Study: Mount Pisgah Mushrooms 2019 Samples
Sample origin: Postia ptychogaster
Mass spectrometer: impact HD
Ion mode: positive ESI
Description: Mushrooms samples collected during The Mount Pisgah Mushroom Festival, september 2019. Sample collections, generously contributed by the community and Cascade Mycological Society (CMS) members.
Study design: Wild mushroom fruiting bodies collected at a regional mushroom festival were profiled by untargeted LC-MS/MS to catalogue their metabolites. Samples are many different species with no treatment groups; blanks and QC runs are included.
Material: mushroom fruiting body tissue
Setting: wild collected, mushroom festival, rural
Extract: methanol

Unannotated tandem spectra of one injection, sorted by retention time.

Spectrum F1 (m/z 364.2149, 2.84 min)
72.051 347
86.068 696
120.056 500
158.078 99
166.066 999
171.130 440
173.108 265
189.084 56
201.106 137
203.104 95
207.095 248
235.093 127
253.103 596
337.194 61

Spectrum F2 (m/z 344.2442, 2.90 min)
70.033 56
72.050 245
86.068 819
87.072 55
132.078 133
147.023 48
149.074 36
185.146 999
186.147 105
213.143 108
242.097 36
245.172 282
246.174 54
308.213 45

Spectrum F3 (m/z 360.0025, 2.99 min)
86.067 127
118.063 43
148.989 49
199.163 104
231.133 999
232.135 83
245.173 66
254.196 75
269.087 40
319.174 100
337.194 71
358.252 75

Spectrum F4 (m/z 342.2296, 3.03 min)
70.035 259
72.052 90
86.068 153
126.001 179
127.007 62
146.096 206
147.099 49
169.113 999
170.115 220
183.039 46
185.079 341
197.111 135
245.171 62
285.116 47

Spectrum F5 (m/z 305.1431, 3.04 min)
75.991 104
86.961 35
91.026 79
105.043 55
109.076 121
127.086 115
143.987 67
159.062 999
160.067 85
161.060 58
162.000 122
167.068 34
179.028 64
219.031 32

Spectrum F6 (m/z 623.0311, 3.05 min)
289.932 69
331.944 108
351.951 74
393.963 183
413.971 124
415.966 129
455.983 175
457.977 57
475.989 209
477.986 329
540.004 971
541.006 108
558.016 333
623.032 999

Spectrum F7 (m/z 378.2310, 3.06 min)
72.050 275
86.068 942
104.025 63
112.050 57
120.056 307
146.095 165
160.057 272
166.065 226
185.145 999
186.149 89
205.082 59
213.142 126
247.152 87
279.156 213

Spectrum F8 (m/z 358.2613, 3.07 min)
86.068 999
105.044 62
132.079 64
140.047 54
199.163 493
245.168 166
254.196 59
337.187 51

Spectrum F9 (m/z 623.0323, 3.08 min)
289.930 55
331.945 102
351.952 79
393.963 197
413.970 112
415.968 132
455.983 170
457.983 69
475.988 205
477.985 372
540.003 927
541.008 82
558.015 265
623.032 999

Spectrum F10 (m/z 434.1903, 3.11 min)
75.991 57
99.053 44
127.088 151
130.026 47
143.988 50
159.063 999
160.065 104
162.001 258
179.029 258
202.108 192
233.043 97
287.130 270
288.133 49
359.155 98

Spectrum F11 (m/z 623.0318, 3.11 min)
289.934 42
331.943 78
351.951 52
393.964 137
413.972 87
415.965 98
455.982 132
457.980 54
475.990 178
477.984 288
540.003 792
541.007 90
558.016 238
623.032 999

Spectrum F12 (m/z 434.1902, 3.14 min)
75.991 92
99.053 57
127.088 222
129.041 42
143.990 52
159.063 999
160.066 107
161.059 48
162.001 214
179.029 223
202.108 147
233.044 63
287.130 243
359.155 90

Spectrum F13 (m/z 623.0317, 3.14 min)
289.929 49
331.943 86
351.951 56
393.964 173
413.971 115
415.965 120
455.983 133
457.977 45
475.991 169
477.985 346
540.003 809
541.007 97
558.015 277
623.032 999

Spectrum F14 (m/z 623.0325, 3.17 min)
289.933 68
331.944 74
351.953 81
393.964 216
413.973 116
415.966 116
455.982 188
457.977 55
475.991 170
477.984 334
540.004 978
541.006 108
558.014 300
623.032 999

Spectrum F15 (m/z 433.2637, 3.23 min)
86.032 134
95.058 50
130.981 54
159.061 79
169.004 51
179.027 44
202.110 46
203.018 54
242.065 44
295.056 42
348.208 999
349.211 159
433.263 219

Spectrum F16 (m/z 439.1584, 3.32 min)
195.055 59
221.035 119
239.044 523
240.044 64
257.055 999
258.058 98
261.032 53
267.149 37
275.067 722
276.071 105
309.123 37
436.260 103
437.222 47
437.260 70

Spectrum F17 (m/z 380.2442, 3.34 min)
119.062 63
123.020 72
133.076 69
177.071 70
191.047 56
208.057 53
225.070 72
243.078 181
251.152 87
261.085 59
267.104 63
319.177 110
337.192 64
380.246 999

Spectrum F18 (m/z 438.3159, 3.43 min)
140.043 18
150.102 24
168.118 80
185.080 22
212.146 28
229.070 16
254.196 17
255.199 16
337.194 30
394.288 999
395.294 285
396.295 37
436.261 22
438.315 599

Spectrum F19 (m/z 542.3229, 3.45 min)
127.009 303
145.020 127
185.078 177
186.082 112
239.105 120
240.111 80
403.231 75
421.245 96
422.252 101
437.244 128
496.307 72
498.331 999
499.339 298
500.330 68

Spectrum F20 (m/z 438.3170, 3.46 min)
168.118 57
263.106 12
278.201 22
319.170 13
324.208 11
337.192 16
338.226 35
339.222 17
351.169 12
394.289 999
395.291 286
396.292 42
436.300 11
438.317 440

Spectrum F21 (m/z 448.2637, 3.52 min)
135.097 22
287.075 25
330.199 51
337.188 22
348.211 131
362.217 30
430.251 169
431.251 38
446.265 37
448.264 999

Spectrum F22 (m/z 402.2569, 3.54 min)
105.044 18
115.933 17
124.019 17
141.998 15
188.009 14
219.133 18
257.096 14
287.018 17
300.184 34
301.195 25
347.137 14
400.155 19
400.240 138
402.256 999

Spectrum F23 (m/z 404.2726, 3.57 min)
202.141 10
219.134 19
284.188 8
302.201 12
312.188 21
313.188 7
330.197 200
331.200 43
348.209 130
349.211 38
350.214 5
359.221 10
402.258 46
404.273 999

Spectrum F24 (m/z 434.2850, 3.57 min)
89.013 230
123.058 83
181.064 56
185.079 83
192.026 57
210.970 57
265.938 64
288.148 99
292.104 60
432.266 176
434.284 999

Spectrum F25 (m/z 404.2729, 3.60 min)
120.057 27
131.023 11
188.087 17
300.184 40
301.189 18
302.205 19
312.189 18
330.197 157
331.198 34
337.193 12
348.206 107
349.208 12
402.257 999
404.272 526

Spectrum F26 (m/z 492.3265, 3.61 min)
132.964 33
198.088 38
278.985 37
330.199 75
348.210 40
405.231 33
418.287 76
419.298 61
422.247 107
423.251 36
478.250 92
490.280 36
490.315 65
492.327 999

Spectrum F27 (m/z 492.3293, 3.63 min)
98.960 19
129.079 18
195.047 20
287.107 18
311.017 27
330.197 28
331.212 20
335.183 17
418.281 18
422.255 22
478.251 24
489.327 18
490.311 20
492.327 999

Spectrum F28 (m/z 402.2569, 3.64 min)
202.145 51
232.119 60
290.199 54
312.193 55
330.196 368
331.203 97
337.198 93
348.209 999
349.214 199
370.212 56
402.256 287

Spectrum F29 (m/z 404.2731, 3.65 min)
118.039 8
174.107 8
202.142 7
220.117 7
302.200 14
303.208 5
312.184 9
330.197 112
331.198 27
348.208 309
349.211 79
350.213 7
402.251 6
404.273 999

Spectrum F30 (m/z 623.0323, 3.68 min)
289.932 61
331.943 84
351.952 76
393.963 168
413.971 116
415.967 128
455.982 193
457.979 56
475.989 197
477.985 399
540.004 848
541.003 77
558.015 301
623.032 999

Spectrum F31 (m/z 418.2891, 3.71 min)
228.124 5
246.134 5
302.203 7
303.202 6
312.185 20
330.196 230
331.201 61
332.202 6
348.209 197
349.211 56
350.216 7
418.289 999

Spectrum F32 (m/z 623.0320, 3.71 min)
289.932 52
331.945 65
351.949 57
393.964 169
413.968 102
415.966 107
455.983 145
457.978 60
475.990 165
477.985 343
540.004 821
541.006 107
558.015 284
623.032 999

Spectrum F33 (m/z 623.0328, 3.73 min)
289.931 61
291.928 50
331.943 83
351.950 73
393.964 196
413.972 125
415.966 141
455.981 170
475.990 200
477.985 329
540.004 900
541.006 93
558.017 258
623.032 999

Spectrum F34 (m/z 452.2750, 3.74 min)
79.025 16
105.043 156
106.048 25
130.979 17
184.076 17
185.077 23
267.108 19
330.196 39
348.205 38
434.283 17
450.259 28
450.318 58
452.274 999

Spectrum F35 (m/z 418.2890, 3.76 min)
216.157 15
217.164 8
302.200 7
303.207 6
312.186 18
330.196 100
331.200 29
348.208 63
349.211 25
418.289 999

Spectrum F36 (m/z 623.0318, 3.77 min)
289.932 53
331.944 85
351.951 61
393.965 174
413.970 85
415.967 107
455.984 132
457.976 49
475.989 176
477.986 301
540.003 842
541.011 80
558.015 298
623.031 999

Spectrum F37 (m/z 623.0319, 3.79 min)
289.931 57
331.944 117
353.947 62
393.963 216
413.971 110
415.967 125
455.983 175
457.983 65
475.990 229
477.986 383
540.003 958
541.004 94
558.014 352
623.031 999

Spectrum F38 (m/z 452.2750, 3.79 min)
79.025 5
103.026 6
105.043 100
106.048 20
123.055 6
330.196 10
331.200 7
348.208 26
349.209 9
450.313 24
452.274 999

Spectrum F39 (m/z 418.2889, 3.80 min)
302.200 9
312.188 10
330.197 99
331.200 26
332.210 7
348.208 337
349.212 95
350.218 19
418.289 999

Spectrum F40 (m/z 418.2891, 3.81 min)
132.061 8
146.073 8
188.126 11
284.187 8
302.202 11
312.189 18
330.197 126
331.200 25
332.205 12
333.214 8
348.208 378
349.211 93
350.218 25
418.289 999

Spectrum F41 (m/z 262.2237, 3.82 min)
88.047 281
118.061 104
122.057 48
147.058 40
148.990 30
214.200 999
215.205 130
244.209 57
262.227 196

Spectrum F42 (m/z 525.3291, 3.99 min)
79.026 50
311.155 48
404.995 46
421.032 46
437.238 116
455.247 258
523.313 171
525.330 999

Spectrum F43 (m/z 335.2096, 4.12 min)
86.066 29
95.060 24
97.942 26
203.005 30
205.056 32
232.191 27
247.071 26
255.081 25
299.187 31
315.148 28
317.197 585
318.200 124
333.164 263
335.210 999

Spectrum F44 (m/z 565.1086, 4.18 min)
184.056 125
333.168 181
337.238 101
349.220 99
351.178 125
369.189 99
391.165 130
505.289 999
506.292 436
508.285 105
563.366 131
565.111 218

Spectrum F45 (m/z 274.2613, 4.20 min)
70.034 25
88.048 77
102.065 24
106.060 76
212.222 13
230.233 27
256.250 170
257.253 24
274.261 999

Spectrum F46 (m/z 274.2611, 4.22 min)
70.034 30
71.055 6
85.073 7
88.047 145
102.064 49
105.048 10
106.060 126
198.053 8
212.221 20
230.231 34
256.250 230
257.254 39
274.261 999

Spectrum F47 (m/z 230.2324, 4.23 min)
91.025 55
123.093 60
145.076 60
186.117 54
212.219 371
213.222 77
230.232 999

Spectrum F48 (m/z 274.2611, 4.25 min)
84.931 51
88.047 32
91.024 28
102.068 50
105.042 27
106.058 50
117.046 36
149.072 27
160.101 30
212.223 85
256.249 210
274.261 999

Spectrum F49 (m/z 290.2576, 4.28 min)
88.046 178
116.045 97
118.058 72
130.974 36
138.986 37
145.029 43
156.961 36
210.202 44
235.122 36
242.234 999
243.239 59
272.251 62
288.244 38
290.257 340

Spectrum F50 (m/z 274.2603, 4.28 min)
88.047 75
97.036 32
100.049 107
102.064 37
156.960 30
179.085 36
189.108 33
212.222 41
235.152 56
254.233 999
255.237 186
256.248 129
272.245 243
274.261 531

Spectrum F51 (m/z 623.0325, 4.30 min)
289.932 71
331.944 95
351.953 83
393.964 221
413.972 122
415.967 143
455.983 204
457.982 53
475.989 223
477.986 375
540.004 992
541.004 97
558.015 237
623.032 999

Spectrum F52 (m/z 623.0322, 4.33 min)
289.931 81
290.914 55
331.944 128
351.951 69
393.964 199
413.970 138
415.966 132
455.983 167
475.990 182
477.985 393
540.004 966
541.007 85
558.016 308
623.032 999

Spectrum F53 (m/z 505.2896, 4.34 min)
171.094 38
250.155 38
319.178 46
371.203 40
423.315 37
449.296 96
505.287 999

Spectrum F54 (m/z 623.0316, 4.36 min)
289.930 67
331.945 109
351.952 71
393.963 164
413.971 137
415.968 114
455.983 154
457.980 54
475.990 197
477.984 316
540.004 893
541.005 102
558.016 299
623.032 999

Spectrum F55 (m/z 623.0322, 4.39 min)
331.943 102
351.952 82
373.961 49
393.964 221
413.971 142
415.967 117
455.983 153
457.979 51
475.989 256
477.986 346
540.004 967
541.005 86
558.014 294
623.032 999

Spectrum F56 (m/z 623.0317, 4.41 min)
289.930 62
290.916 46
331.943 101
351.950 63
393.964 205
413.971 141
415.967 112
455.982 186
475.989 202
477.985 323
540.004 917
541.008 108
558.015 327
623.031 999

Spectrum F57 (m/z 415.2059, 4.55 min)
91.025 49
99.018 12
103.026 18
107.059 120
108.062 26
111.020 31
117.030 12
117.049 13
119.060 999
120.064 105
133.041 32
134.045 13
135.058 134
379.292 12

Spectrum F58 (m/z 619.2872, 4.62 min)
283.006 79
289.932 58
331.943 108
351.952 83
393.965 188
395.958 54
413.969 92
415.966 123
455.983 192
475.990 199
477.985 338
540.004 999
541.009 91
558.015 340

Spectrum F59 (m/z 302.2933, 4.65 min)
106.060 133
184.962 49
206.115 49
254.180 49
284.282 127
302.293 999

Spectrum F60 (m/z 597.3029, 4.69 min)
81.041 52
95.056 62
98.955 64
121.077 84
123.094 26
154.988 135
163.126 44
173.001 50
245.212 60
263.226 79
264.018 27
335.068 57
337.264 999
338.267 200

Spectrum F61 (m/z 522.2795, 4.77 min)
86.067 66
95.057 74
98.957 97
109.077 77
121.075 64
154.991 174
173.002 121
184.055 837
185.059 86
263.221 80
337.262 999
338.269 154
350.262 82
463.281 77

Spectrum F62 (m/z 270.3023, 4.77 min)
85.073 18
95.057 25
102.099 20
121.076 16
136.038 34
184.191 27
186.203 237
187.202 32
226.236 34
270.302 999

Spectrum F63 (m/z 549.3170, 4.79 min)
147.094 5
449.302 11
471.284 16
472.288 8
489.293 266
490.297 91
491.300 17
549.317 999

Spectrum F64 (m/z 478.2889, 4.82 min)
81.040 42
95.058 40
109.075 38
121.077 33
133.078 26
135.093 32
147.094 30
154.988 46
173.001 28
263.227 53
306.267 174
307.273 46
337.264 999
338.267 184

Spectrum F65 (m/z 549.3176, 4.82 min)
162.030 38
295.154 39
450.319 39
469.268 93
470.275 80
485.264 80
487.278 999
488.280 259
489.294 374
490.298 67
547.302 92
549.316 688

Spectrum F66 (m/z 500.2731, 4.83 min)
120.943 174
194.987 142
309.210 170
327.221 253
337.265 332
338.269 122
341.242 105
353.236 137
437.331 177
439.217 239
457.228 999
458.232 295
483.342 371
500.272 200

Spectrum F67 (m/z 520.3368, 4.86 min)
86.068 47
104.080 226
105.083 14
124.975 50
184.054 999
185.058 62
186.058 17
258.095 23
337.267 26
471.292 13
502.327 39
503.328 18
520.335 160

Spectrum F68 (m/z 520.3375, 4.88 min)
86.068 54
104.081 229
105.086 33
124.975 54
135.092 24
166.043 21
184.055 999
185.059 48
337.265 43
433.223 36
471.297 41
502.326 47
517.300 26
520.335 151

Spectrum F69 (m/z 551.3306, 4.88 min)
318.304 40
360.281 45
378.292 85
473.298 81
491.306 231
492.310 93
493.321 42
549.322 108
551.331 999

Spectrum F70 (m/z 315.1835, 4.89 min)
143.062 133
145.042 192
147.060 130
171.062 123
187.094 999
188.097 118
199.093 166
211.993 200
213.111 181
227.125 120
282.076 249
283.079 92
284.074 203
315.184 90

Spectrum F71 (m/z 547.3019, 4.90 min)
145.080 7
313.167 6
335.227 9
360.285 11
378.292 34
379.299 7
447.293 7
448.283 8
470.271 7
487.279 135
488.282 48
489.282 10
529.123 9
547.300 999

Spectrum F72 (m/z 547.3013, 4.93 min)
335.230 6
360.278 6
378.291 6
447.278 9
469.270 8
487.278 240
488.281 101
489.289 13
547.300 999

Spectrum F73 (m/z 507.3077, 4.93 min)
123.056 270
165.107 222
185.113 281
197.115 268
209.115 265
223.131 260
237.109 220
295.158 475
335.228 403
361.210 303
429.273 297
447.284 999
448.291 374
465.298 582

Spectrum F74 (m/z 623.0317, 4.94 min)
289.931 50
331.945 68
351.951 55
393.965 184
413.969 88
415.966 98
455.982 154
457.980 54
475.988 173
477.985 286
540.003 832
541.008 81
558.014 258
623.032 999

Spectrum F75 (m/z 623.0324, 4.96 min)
289.930 72
331.946 96
351.950 67
393.964 186
413.971 127
415.966 122
455.982 150
457.982 52
475.991 178
477.985 301
540.004 925
541.006 89
558.017 280
623.031 999

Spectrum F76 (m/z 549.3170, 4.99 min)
207.978 10
335.178 11
337.243 10
339.283 10
451.315 12
459.247 18
487.276 17
488.278 10
489.296 169
490.297 81
491.306 51
546.276 10
547.299 62
549.316 999

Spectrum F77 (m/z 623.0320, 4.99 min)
289.929 56
331.946 91
351.952 63
393.964 149
413.970 80
415.965 103
455.982 129
457.979 42
475.989 152
477.984 291
540.004 720
541.006 88
558.016 233
623.032 999

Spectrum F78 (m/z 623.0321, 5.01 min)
289.931 64
331.943 98
351.951 76
353.947 53
393.963 198
413.973 98
415.968 104
455.983 186
475.990 176
477.985 380
540.004 868
541.007 98
558.017 273
623.032 999

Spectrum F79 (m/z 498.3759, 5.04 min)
109.077 13
144.079 32
162.090 26
236.133 999
237.137 114
238.140 13
480.367 81
481.367 43
498.376 378

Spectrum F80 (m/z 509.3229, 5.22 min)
185.115 298
237.148 170
251.166 151
295.160 337
335.226 232
349.207 162
361.206 336
405.272 158
429.272 329
447.284 999
448.287 209
465.295 408
466.304 168
507.305 197

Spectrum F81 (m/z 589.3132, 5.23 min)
295.155 37
307.195 36
335.230 27
361.209 30
429.274 31
447.283 106
448.288 36
465.296 50
466.301 25
469.265 56
470.275 24
529.290 999
530.294 354
531.297 77

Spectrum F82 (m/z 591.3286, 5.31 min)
185.112 17
311.187 16
449.315 21
469.260 28
471.282 999
472.287 251
473.296 40
525.288 24
529.287 20
531.306 698
532.311 271
533.308 40
589.322 29
591.328 643

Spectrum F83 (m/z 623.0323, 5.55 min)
269.923 61
289.931 61
331.944 116
373.957 62
393.965 213
413.971 123
415.967 164
455.984 174
475.991 211
477.986 368
540.004 972
541.004 105
558.017 283
623.033 999

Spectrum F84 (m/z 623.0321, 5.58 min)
331.944 132
349.954 49
351.950 82
393.964 184
413.971 130
415.965 117
455.981 168
457.978 72
475.990 211
477.985 407
540.005 927
541.007 110
558.014 328
623.033 999

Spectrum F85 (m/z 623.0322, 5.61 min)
289.931 52
331.944 104
351.951 71
393.964 213
413.972 136
415.968 117
455.982 172
457.978 66
475.989 178
477.985 366
540.004 863
541.009 94
558.016 315
623.032 999

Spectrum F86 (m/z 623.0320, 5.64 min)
289.931 59
331.943 103
351.949 80
393.962 237
413.969 154
415.966 129
455.983 186
457.977 70
475.989 188
477.985 417
540.004 883
541.009 113
558.016 308
623.033 999

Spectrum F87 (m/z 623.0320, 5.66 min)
290.914 48
331.944 87
351.951 71
393.964 214
413.971 102
415.966 131
455.983 192
457.978 73
475.990 187
477.985 349
540.004 840
541.006 81
558.016 250
623.032 999

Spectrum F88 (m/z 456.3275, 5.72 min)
114.028 268
140.046 256
142.026 893
143.035 110
172.078 240
198.059 229
200.073 518
332.284 101
370.288 93
396.302 473
397.305 91
428.332 912
429.334 181
456.327 999

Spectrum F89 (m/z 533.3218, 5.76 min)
137.036 67
282.265 53
307.098 38
356.764 40
471.282 999
472.283 320
473.297 819
474.302 280
475.315 266
476.309 45
504.273 37
531.381 179
533.315 139

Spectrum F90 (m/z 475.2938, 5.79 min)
251.032 999
252.035 214
253.043 46
307.098 821
308.102 240
309.099 60
345.400 40
363.162 709
364.166 144
381.166 50
419.234 115
473.342 73

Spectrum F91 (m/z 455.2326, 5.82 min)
95.055 80
114.029 83
142.025 193
145.079 79
147.094 95
149.110 108
200.076 142
304.225 73
351.209 99
379.215 999
380.216 197
411.243 206
424.302 81
455.227 128
